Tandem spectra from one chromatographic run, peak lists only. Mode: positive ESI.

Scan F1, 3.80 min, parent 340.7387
126.0627	77
130.1008	89
141.1050	292
142.1097	110
161.0997	108
169.1011	764
170.0997	128
176.0779	114
183.1524	596
193.1232	97
201.1601	999
202.1114	144
209.1373	111
209.1655	95
211.1442	540
212.1539	144
218.1000	125
245.0971	103
246.0992	157
251.0606	81
251.1248	80
254.1840	76
264.1650	159
275.0997	81
282.1804	454
293.0981	146
299.2149	98
324.2265	319

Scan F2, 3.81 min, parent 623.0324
125.9947	42
269.9370	42
287.9481	40
289.9442	87
290.9265	48
291.9400	35
311.9470	38
329.9587	47
331.9538	133
333.9491	39
351.9602	91
353.9522	44
373.9640	37
393.9705	251
395.9659	45
413.9757	137
415.9721	142
455.9861	196
457.9839	74
475.9926	237
477.9889	410
478.9908	48
540.0060	999
541.0071	104
558.0170	350
559.0176	41
623.0328	958

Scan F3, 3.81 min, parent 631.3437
133.1009	132
140.0755	136
163.0802	133
173.1378	350
201.1278	228
211.1451	231
215.1360	288
219.1406	300
221.0848	147
233.1525	280
257.1512	232
269.1500	156
293.1671	143
298.1172	140
298.1523	999
299.1603	199
300.1588	181
311.1534	143
312.1642	122
327.1404	126
331.2063	127
359.1817	123
376.2221	231
493.2886	253
517.2930	163
518.2890	130
535.3000	325
595.3202	167

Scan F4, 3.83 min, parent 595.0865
152.0609	9
175.1111	14
185.1000	60
186.1082	11
217.1192	12
245.1172	9
279.0578	15
287.0589	16
303.1252	16
471.0327	39
482.0616	27
509.0211	10
509.0564	22
510.0573	38
511.0648	19
512.0646	13
524.0742	19
525.0735	82
526.0820	22
527.1017	11
537.0455	24
553.0746	191
554.0754	36
555.0849	17
567.0906	214
568.0939	90
569.0950	15
595.0875	999

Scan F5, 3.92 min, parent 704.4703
100.1135	27
114.1325	937
115.1354	77
128.1065	34
156.1064	28
213.1240	23
224.1653	56
241.1929	29
261.1964	167
262.1936	26
286.1784	51
287.1764	24
289.1911	500
290.1930	52
303.2018	87
304.2050	35
339.1792	25
353.1089	21
371.2275	50
374.2770	29
402.2744	999
403.2759	284
404.2726	38
529.3003	25
529.3712	611
530.3748	176
531.3759	40
704.4712	70

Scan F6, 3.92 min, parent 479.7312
110.0761	211
114.0940	108
120.0832	107
135.1188	46
143.0853	54
156.0758	49
157.0799	114
159.1162	999
166.0627	51
169.1000	49
175.1130	46
187.1085	80
188.0725	233
237.1416	52
245.1207	75
269.1077	158
270.1152	50
271.1129	52
304.1425	246
332.1009	50
332.1392	425
333.1419	121
342.1573	118
344.1442	46
417.1878	84
431.2046	107
432.2227	43
477.1980	55

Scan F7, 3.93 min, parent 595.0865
147.0473	699
148.0518	73
175.1097	31
183.1480	27
221.0804	34
231.0713	45
237.1605	36
287.0545	501
288.0644	69
291.0836	34
293.1349	28
335.1452	37
339.1724	164
340.1822	62
341.1855	32
364.0833	79
399.2396	33
471.0399	46
511.0675	34
513.0476	41
525.0853	113
537.0556	30
553.0745	205
554.0698	65
555.0915	27
567.0932	216
568.0959	79
595.0850	999

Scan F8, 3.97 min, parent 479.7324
110.0753	269
114.0972	117
114.1344	62
120.0792	48
156.0806	54
159.1150	999
160.1176	80
185.0710	48
187.1093	80
188.0716	101
203.0741	42
205.0942	46
211.1331	44
217.1233	40
233.0982	43
237.1335	54
259.1277	52
263.1308	54
269.1068	83
304.1440	292
327.1127	74
332.1400	263
333.1348	62
342.1586	113
343.1516	53
344.1400	72
412.2002	94
431.2072	71

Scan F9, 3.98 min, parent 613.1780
102.0602	67
120.0484	509
130.0527	95
136.0430	999
137.0446	102
138.0580	148
164.0355	417
182.0463	268
185.0710	346
186.0566	486
186.0871	57
186.1073	57
203.0858	92
204.0671	361
205.0690	150
210.0405	308
221.0768	53
245.1164	55
249.0870	248
255.0802	54
283.0696	119
303.1200	131
311.0667	74
329.0754	104
335.1440	357
339.0796	63
347.0788	59
364.1528	83

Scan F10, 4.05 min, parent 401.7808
114.1320	999
115.1354	86
120.0840	81
151.9865	28
173.0986	28
175.1206	49
178.0505	33
183.1195	25
185.1023	37
191.1143	26
197.1305	25
221.0783	41
227.1072	39
233.1211	26
233.1636	257
234.1711	47
261.1550	72
262.1666	30
271.1758	44
288.2004	182
289.2047	35
298.1897	89
337.2680	45
367.2253	32
374.2390	238
375.2455	83
384.2625	46
399.2148	47

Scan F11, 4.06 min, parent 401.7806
100.0837	42
100.1178	40
114.1318	999
115.1343	74
120.0844	85
121.0760	34
133.0662	30
161.1299	39
171.1137	35
173.0987	33
175.1172	73
183.1141	33
185.1078	39
187.1617	36
211.1456	35
233.1637	172
239.1450	48
250.1710	40
261.1617	123
271.1779	39
288.1978	249
298.1837	91
325.0973	38
326.2193	32
337.2692	64
360.7221	29
374.2430	245
375.2449	65

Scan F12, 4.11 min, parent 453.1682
119.0912	77
131.0889	115
135.0854	89
145.1061	99
159.1119	101
163.0755	101
169.0958	83
171.1154	91
173.1313	119
175.0779	79
175.1101	84
177.0873	170
183.1510	86
187.1104	87
189.1228	91
196.1008	104
199.1144	266
203.0721	322
205.1224	79
207.1223	85
217.1228	265
219.0462	84
221.0831	999
235.1329	78
236.1584	88
245.1174	160
263.1309	79
267.1012	113

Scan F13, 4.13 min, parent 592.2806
100.1173	102
114.1313	999
115.1378	37
131.1006	39
167.0289	42
175.1209	49
203.0681	68
211.1467	37
217.1342	48
221.0828	53
227.1839	40
233.1631	85
237.1221	43
253.1647	39
253.1814	45
263.1262	65
275.1575	57
281.1794	45
289.1999	43
339.1901	37
352.2443	46
388.2630	65
402.2796	73
403.2711	43
449.2268	37
562.3753	252
563.3724	96
589.0623	38

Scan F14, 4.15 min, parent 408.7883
100.1169	293
114.1315	999
115.1346	70
120.0864	93
156.1051	23
175.1217	52
185.1070	32
229.1560	20
233.1643	207
234.1700	49
241.1905	22
253.1631	29
261.1583	77
262.1614	22
271.1798	24
288.2018	112
298.1862	79
302.2156	39
388.2567	190
389.2607	35

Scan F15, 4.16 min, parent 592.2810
100.1164	65
110.0971	77
112.0948	67
114.1313	999
115.1366	81
127.1175	67
128.1459	92
175.1301	81
185.0985	91
191.1908	66
195.0993	74
217.1238	228
231.0099	141
245.1117	78
281.1390	66
281.1739	102
287.0453	79
302.2181	99
303.1164	78
324.2332	128
337.1588	322
359.1649	77
388.2517	242
423.1777	72
553.0927	90
562.3820	156
572.2178	88
589.2353	112

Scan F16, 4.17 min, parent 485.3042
114.1321	999
115.1351	64
120.0835	53
175.1215	75
185.1040	34
199.1116	23
201.1282	25
203.0715	58
217.1256	55
221.0815	251
222.0841	33
233.1642	82
235.1351	25
245.1178	110
246.1240	21
261.1601	72
263.1278	26
271.1778	26
281.1372	29
288.2009	44
289.1962	24
374.2447	142
375.2444	36
380.1516	21
402.2751	47
455.2497	58
465.2319	20
485.3009	22

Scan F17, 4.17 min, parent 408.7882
100.1178	348
114.1323	999
115.1339	40
120.0852	98
128.1468	23
156.1058	31
175.1183	49
185.1065	53
233.1657	190
253.1694	24
261.1587	75
285.1964	27
288.2027	113
289.1985	29
298.1885	54
302.2157	47
388.2585	191
389.2648	23
407.2096	21

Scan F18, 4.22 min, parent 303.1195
95.0770	56
107.0494	39
117.0758	75
118.0480	45
128.0594	61
131.0995	43
145.0988	147
147.1199	62
174.1080	47
183.1497	47
186.1103	43
191.1406	41
198.1497	47
199.1517	41
201.1383	44
203.0771	60
219.0299	50
247.1047	42
249.1096	47
258.1442	41
259.0579	267
260.0600	118
273.0633	46
275.0963	77
283.0677	39
299.1039	44
301.0679	54
303.1192	999

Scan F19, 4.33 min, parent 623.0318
269.9369	38
289.9448	55
290.9292	41
331.9536	94
351.9590	81
353.9551	46
373.9619	45
393.9696	189
413.9757	124
415.9704	137
455.9870	192
457.9802	66
475.9937	219
477.9887	359
478.9890	47
540.0060	972
541.0076	112
558.0163	323
559.0192	39
623.0313	999

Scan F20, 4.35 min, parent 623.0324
287.9486	38
289.9434	60
331.9549	91
351.9610	72
353.9565	52
373.9635	41
393.9706	180
413.9759	134
415.9735	127
455.9872	151
457.9860	54
475.9931	187
477.9885	339
478.9864	50
540.0049	959
541.0092	100
558.0153	332
623.0317	999

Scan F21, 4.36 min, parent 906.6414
183.1521	117
211.1461	155
213.1606	197
298.2117	215
310.2145	85
324.2267	675
325.2277	106
366.2720	52
381.2840	78
395.2646	180
409.2807	999
410.2806	271
411.2895	48
437.3120	52
494.3322	47
508.3461	230
509.3480	50
522.3680	97
536.3777	108
593.3917	55
607.4174	102
621.4333	608
622.4407	197
692.4750	103
693.4812	47
706.4861	668
707.4930	328
708.4842	52

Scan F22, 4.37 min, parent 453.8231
104.1131	60
163.1136	26
169.1369	36
183.1505	462
184.1551	57
185.1269	22
185.1665	376
186.1692	46
197.1307	102
201.1613	947
202.1643	138
211.1452	999
212.1495	110
213.1608	370
214.1660	63
215.1767	136
227.1768	45
280.2029	27
296.2050	25
298.2125	94
310.2118	115
324.2280	770
325.2281	115
395.2607	47
409.2803	252
410.2786	46
423.2976	22
437.3090	31

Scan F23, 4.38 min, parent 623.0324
289.9447	71
290.9276	39
331.9536	100
351.9595	87
353.9543	44
373.9622	43
393.9699	198
395.9668	46
413.9780	148
415.9728	117
455.9849	165
457.9827	71
475.9926	193
477.9889	335
478.9838	49
540.0056	954
541.0081	123
558.0169	328
559.0209	37
623.0316	999

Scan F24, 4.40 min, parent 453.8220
104.1085	44
171.1505	197
183.1509	429
184.1532	67
185.1376	42
185.1668	175
197.1301	59
199.1460	268
199.1826	53
201.1611	265
202.1639	55
211.1453	999
212.1483	161
213.1580	117
215.1758	600
216.1786	55
284.1952	107
298.2099	41
310.2148	94
324.1844	36
324.2281	704
325.2286	137
326.2341	46
381.2508	53
395.2701	57
409.2798	183
410.2829	50
423.2989	36

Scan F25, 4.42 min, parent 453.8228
118.1283	76
171.1512	192
183.1503	600
184.1526	51
185.1667	116
197.1271	41
197.1677	54
199.1446	317
200.1476	41
201.1610	304
202.1652	27
211.1446	999
212.1494	107
213.1604	145
215.1755	704
216.1780	120
227.1771	44
284.1985	109
310.2094	41
312.2354	28
324.2275	958
325.2316	122
381.2864	47
395.2601	31
409.2794	243
410.2839	38
423.2954	32
437.3076	31

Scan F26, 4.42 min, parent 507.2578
130.0523	66
130.0654	74
157.0778	236
158.0785	65
159.0936	125
159.1152	62
175.0715	210
185.0580	69
188.0723	69
203.0653	287
205.0979	67
245.1164	59
256.1298	83
269.1079	94
270.1591	999
271.1628	122
274.1424	59
284.1237	101
298.1553	351
299.1541	173
302.1487	391
303.1539	175
344.1397	62
411.2383	276
412.2370	86
441.1929	189
486.2052	62
505.3187	59

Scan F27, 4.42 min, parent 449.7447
114.0950	74
130.0669	128
157.0774	186
159.1158	564
160.1233	45
161.1356	47
183.1499	73
187.1107	115
188.0722	170
202.1083	46
205.0973	164
211.1472	54
269.1082	102
270.1606	999
271.1660	170
298.1536	564
299.1619	53
302.1493	219
303.1544	62
327.1162	47
344.1375	65
353.1452	79
369.2224	49
411.2348	324
412.2448	102
415.2345	46
441.1926	252
442.1902	59

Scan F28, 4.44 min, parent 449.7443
130.0702	63
146.0635	52
157.0792	211
159.0951	166
159.1154	600
160.1197	60
183.1543	40
185.0676	48
187.1074	115
188.0714	124
205.0978	114
211.1442	68
241.0140	43
269.1048	132
270.1601	999
271.1623	161
298.1541	522
299.1587	93
302.1487	243
303.1561	80
344.1461	61
353.1429	78
369.2257	42
411.2389	224
413.1885	39
415.2387	42
441.1942	116
447.1355	47

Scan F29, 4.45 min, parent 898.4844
270.1589	355
271.1631	59
275.1636	65
277.1801	68
298.1557	499
299.1573	92
302.1505	755
303.1518	137
337.1507	96
411.2393	708
412.2428	235
415.2323	160
441.1917	173
469.1905	42
486.2127	135
487.2209	88
554.2681	56
601.2606	277
602.2604	123
712.3810	999
713.3842	373
714.3907	93
757.3996	76
758.4045	44
785.4008	119
786.4044	56
870.4977	125
898.4837	369

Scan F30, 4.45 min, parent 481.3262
100.1213	101
114.1299	78
118.1313	64
121.1060	87
137.1359	68
141.1062	159
142.1093	60
159.1183	64
169.0998	624
183.1559	88
187.1496	88
199.1129	80
201.1611	999
202.1648	84
211.1455	334
212.1477	125
213.1556	72
215.1790	85
231.1466	91
240.1668	62
266.1506	71
267.1779	85
268.1660	936
269.1653	136
324.2213	209
353.2123	132
354.2175	76
409.2836	63

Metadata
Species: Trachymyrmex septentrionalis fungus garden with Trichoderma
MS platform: impact
Preparation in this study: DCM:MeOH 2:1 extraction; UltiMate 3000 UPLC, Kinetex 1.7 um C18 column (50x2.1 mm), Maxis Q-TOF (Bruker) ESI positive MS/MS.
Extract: dichloromethane-methanol 2:1
Material: fungus garden
Treatment: Trichoderma sp. JKS1884
Title: Trachymyrmex septentrionalis fungus garden colonized with Trichoderma sp JKS1879 JKS1921 and JKS1884
MassIVE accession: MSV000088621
